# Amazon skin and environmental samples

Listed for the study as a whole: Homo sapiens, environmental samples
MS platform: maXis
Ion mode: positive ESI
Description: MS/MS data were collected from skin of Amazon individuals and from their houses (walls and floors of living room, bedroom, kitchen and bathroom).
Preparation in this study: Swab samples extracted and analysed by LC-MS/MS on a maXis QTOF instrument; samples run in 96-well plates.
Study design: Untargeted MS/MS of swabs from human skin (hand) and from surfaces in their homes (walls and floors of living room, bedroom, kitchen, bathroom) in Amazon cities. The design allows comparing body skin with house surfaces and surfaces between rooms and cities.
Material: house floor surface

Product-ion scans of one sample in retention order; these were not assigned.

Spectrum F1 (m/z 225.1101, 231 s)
225.1104; 100
209.1550; 63
209.1156; 27
209.0793; 26
208.1055; 27
207.1419; 29
178.9297; 25
167.1451; 27
159.0792; 49
151.1117; 45
133.1081; 34
127.1125; 48
123.1178; 33
109.0630; 24
105.0683; 28
99.0518; 31
91.1038; 29
83.0835; 28

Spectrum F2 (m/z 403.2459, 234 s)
401.2919; 30
401.2084; 20
267.1779; 19
221.1431; 32
221.1396; 36
217.0857; 20
199.1286; 28
178.1176; 17
177.1121; 100
168.1168; 20
155.0982; 43
146.0927; 30
133.0860; 77
133.0621; 30
124.0812; 38
102.0676; 44
90.0594; 18
89.0584; 72

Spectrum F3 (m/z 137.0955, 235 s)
137.0940; 100
119.0827; 26
113.9648; 31
109.0776; 20
95.0877; 23
95.0508; 28

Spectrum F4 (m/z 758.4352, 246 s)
758.4283; 100
756.4412; 26
755.9630; 37
637.8687; 17
355.0855; 15
349.1912; 18
323.0893; 26
266.1745; 15
243.1464; 17
221.1425; 15
209.0752; 23
177.1136; 46
175.0903; 23
167.0725; 22
141.0912; 21
134.0890; 22
133.0845; 45
89.0601; 15

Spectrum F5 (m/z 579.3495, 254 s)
577.3312; 76
576.3106; 33
519.2905; 25
468.7184; 24
464.7542; 25
387.1255; 32
352.2084; 30
351.2156; 27
298.9538; 24
283.1002; 32
277.0815; 29
265.1596; 40
199.1278; 28
188.1024; 82
157.1032; 25
155.0996; 28
133.0852; 100
90.0651; 25

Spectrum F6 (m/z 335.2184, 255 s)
335.2206; 100
333.2030; 25
325.1534; 13
319.1907; 15
308.1984; 14
304.1459; 14
291.1715; 12
291.0798; 12
277.1746; 15
251.0889; 13
215.0943; 14
193.1025; 22
174.1331; 14
159.1169; 15
155.1079; 14
113.0624; 12
112.1153; 16
97.0635; 12

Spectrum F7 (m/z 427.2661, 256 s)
427.2632; 100
425.7343; 7
425.2455; 6
425.1969; 8
410.2505; 7
275.0928; 7
274.1177; 7
241.0783; 8
209.1165; 6
179.0707; 6
172.0942; 8
164.0725; 6
151.0418; 7
139.0748; 10
127.1166; 9
123.0414; 8
118.0846; 6
97.0654; 10

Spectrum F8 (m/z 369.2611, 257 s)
367.2098; 100
352.2459; 25
351.2480; 39
345.0614; 27
334.2388; 27
277.2100; 48
253.1090; 24
227.1017; 25
222.1124; 42
208.0589; 45
185.1193; 24
173.1138; 24
167.0666; 24
151.1132; 29
119.0479; 24
107.0872; 29
105.0683; 26
101.0602; 24

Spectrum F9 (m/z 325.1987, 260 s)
325.2018; 82
309.2013; 75
309.1659; 56
309.1030; 61
307.2521; 47
291.1967; 100
285.2777; 58
247.1322; 49
224.0700; 56
213.1278; 51
212.0947; 49
195.1006; 48
177.1710; 48
171.1006; 71
153.0888; 81
145.1041; 59
127.0778; 56
109.1004; 49

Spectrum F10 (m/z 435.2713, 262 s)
435.2701; 100
433.2523; 29
419.2754; 10
419.1761; 8
417.2533; 7
401.2442; 10
401.2118; 9
335.1772; 8
251.1246; 7
245.1441; 13
233.1138; 7
231.1241; 15
227.0689; 7
172.0954; 7
171.1014; 15
167.0680; 10
147.0927; 7
107.0831; 10

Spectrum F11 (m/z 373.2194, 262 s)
373.2181; 100
371.2370; 8
371.1965; 10
357.2424; 6
354.2627; 6
319.2404; 7
313.1440; 7
297.0799; 6
295.1914; 6
293.1490; 6
279.2532; 9
263.0893; 6
256.1794; 6
235.1031; 7
199.0746; 7
173.1193; 6
173.0696; 9
96.0438; 6

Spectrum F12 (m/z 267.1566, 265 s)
267.1559; 100
254.9311; 11
249.1868; 16
249.1499; 13
247.1167; 9
245.0721; 10
226.0893; 10
207.0939; 9
192.0956; 11
173.1037; 10
172.0939; 11
165.1286; 10
163.1154; 10
159.0718; 10
158.0630; 10
136.9543; 11
134.1030; 10
87.0456; 12

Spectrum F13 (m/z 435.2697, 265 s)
435.2714; 100
433.2525; 18
419.2742; 6
417.2828; 9
417.2705; 11
401.2185; 13
335.1825; 12
307.1246; 7
296.1009; 7
267.0609; 7
245.1395; 14
227.1267; 12
224.0999; 7
213.1126; 8
209.0795; 6
207.0996; 10
188.1020; 7
168.0769; 7

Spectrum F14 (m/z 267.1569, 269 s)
267.1568; 100
258.1597; 7
251.2022; 11
232.1768; 8
223.1721; 7
212.0813; 7
195.1419; 10
194.1038; 10
180.0777; 8
174.0517; 9
167.0757; 7
165.1310; 7
165.0850; 8
151.1200; 9
135.0854; 7
133.1078; 8
123.0810; 11
107.0872; 9

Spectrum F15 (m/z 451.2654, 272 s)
451.2656; 100
449.2497; 68
435.3205; 22
434.2883; 21
411.1074; 19
405.2674; 34
346.1887; 35
335.1819; 21
333.1689; 24
309.1737; 21
299.1806; 20
289.1395; 19
251.1287; 28
245.1402; 37
237.1192; 19
221.0803; 22
185.1362; 20
167.1168; 19

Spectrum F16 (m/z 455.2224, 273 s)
455.2235; 100
453.3773; 10
453.2939; 10
453.2480; 16
453.2141; 13
452.2731; 10
343.7076; 10
310.1512; 14
309.1453; 36
267.1563; 18
267.1180; 28
255.2262; 11
211.0946; 20
201.1238; 10
189.1213; 10
177.1075; 16
155.1013; 14
150.0685; 10

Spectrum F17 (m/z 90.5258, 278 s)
88.0232; 100
79.0153; 50

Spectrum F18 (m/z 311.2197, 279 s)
311.2221; 73
309.2018; 63
294.2097; 59
293.2051; 100
292.1973; 79
289.0868; 63
277.2189; 61
275.1942; 88
236.0968; 78
219.1366; 50
199.0932; 70
165.1351; 48
155.1045; 56
153.0869; 75
147.1159; 58
125.0966; 60
107.0830; 55
99.0841; 63

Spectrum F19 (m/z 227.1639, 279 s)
227.1608; 83
211.0663; 46
210.1517; 67
209.1540; 93
204.0949; 51
194.1093; 52
191.1413; 63
171.0979; 81
169.0886; 60
164.1157; 49
163.1468; 49
149.1420; 48
127.1112; 50
125.0938; 100
124.0825; 46
122.1040; 56
121.1028; 52
109.0974; 49

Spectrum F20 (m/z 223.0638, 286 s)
223.0645; 60
209.0133; 43
207.1357; 19
207.0623; 19
207.0317; 100
202.1188; 27
200.9716; 17
198.9503; 17
197.1514; 19
193.2490; 18
193.0970; 22
191.0042; 34
184.0909; 18
149.0232; 17
135.0762; 17
125.1033; 16
121.1001; 18
115.0049; 17

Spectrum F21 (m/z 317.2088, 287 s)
317.2121; 100
315.1581; 40
300.2145; 30
299.2015; 42
289.0924; 49
271.2024; 63
215.1352; 38
209.1142; 39
197.1387; 35
196.1395; 39
193.1257; 42
173.0933; 36
159.0794; 35
155.0853; 53
143.1057; 35
135.1201; 32
95.0974; 43
95.0838; 41

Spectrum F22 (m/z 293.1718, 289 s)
293.1743; 100
247.1699; 55
244.1196; 55
201.1747; 53
195.1357; 45
179.1161; 43
175.1477; 45
151.1138; 55
150.0954; 61
149.0233; 49
147.1170; 42
145.1033; 49
125.0951; 41
123.0793; 43
111.0800; 46
97.0264; 41
95.0819; 41
83.0455; 44

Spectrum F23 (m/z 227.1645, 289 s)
225.1159; 56
209.1509; 100
207.1378; 70
207.0968; 68
206.1109; 73
203.1080; 55
191.1393; 59
185.1012; 58
155.0921; 67
153.0914; 86
149.1301; 58
133.1011; 65
127.1117; 90
123.1168; 59
109.1012; 78
100.0834; 57
95.0857; 68
83.0872; 64

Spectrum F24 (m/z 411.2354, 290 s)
411.2354; 100
409.2514; 69
409.2213; 38
377.2682; 31
357.2395; 25
333.2455; 22
325.2647; 22
314.0300; 22
300.2065; 21
293.2105; 22
280.0746; 21
249.1115; 22
219.1369; 21
187.1510; 24
167.1015; 29
143.1120; 27
125.1012; 24
95.0838; 24

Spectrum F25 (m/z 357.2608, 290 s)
357.2601; 100
355.2864; 21
349.6896; 14
339.7315; 17
338.1504; 16
337.1750; 13
330.0761; 14
280.1944; 16
270.1138; 14
250.1638; 14
239.1166; 13
224.0732; 13
219.1577; 16
179.1054; 14
151.1177; 13
125.1034; 15
107.0879; 22
93.0688; 14

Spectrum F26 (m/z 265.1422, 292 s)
249.1617; 83
249.1218; 62
247.1376; 100
243.1048; 64
242.0768; 67
231.1694; 71
229.1189; 74
223.1278; 82
221.1219; 79
207.0367; 80
205.1616; 64
171.1814; 65
161.0942; 70
135.0806; 62
123.0771; 60
117.0543; 65
109.0610; 74
107.0852; 71

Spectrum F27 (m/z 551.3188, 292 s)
551.3199; 76
549.3760; 100
549.3010; 56
549.2573; 23
549.2198; 44
531.2921; 29
433.2227; 23
394.2404; 25
335.1816; 27
308.1567; 23
291.1536; 36
282.1437; 34
245.1425; 49
184.0720; 28
182.0842; 23
137.0962; 22
123.0440; 26
102.0681; 24

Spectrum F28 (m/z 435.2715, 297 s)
435.2711; 100
433.2554; 11
418.2692; 10
417.2553; 6
400.2358; 6
399.2429; 12
377.2344; 7
320.1975; 6
319.1868; 15
282.1444; 6
256.1482; 6
245.1407; 6
229.1411; 12
228.1235; 6
227.1258; 14
226.0863; 6
219.1015; 6
135.0762; 8

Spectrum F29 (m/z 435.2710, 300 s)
435.2734; 100
433.2887; 8
433.2507; 25
433.2138; 9
418.2650; 11
418.2366; 10
415.2186; 8
400.2377; 8
399.2368; 16
391.1492; 8
377.2386; 9
319.1936; 10
277.1859; 8
263.0810; 8
245.1386; 16
245.0789; 8
228.1004; 8
227.1270; 10

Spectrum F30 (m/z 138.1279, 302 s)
138.1262; 100
121.1022; 70
115.0475; 51
111.0610; 61
110.0973; 68
96.0782; 45
93.0687; 40
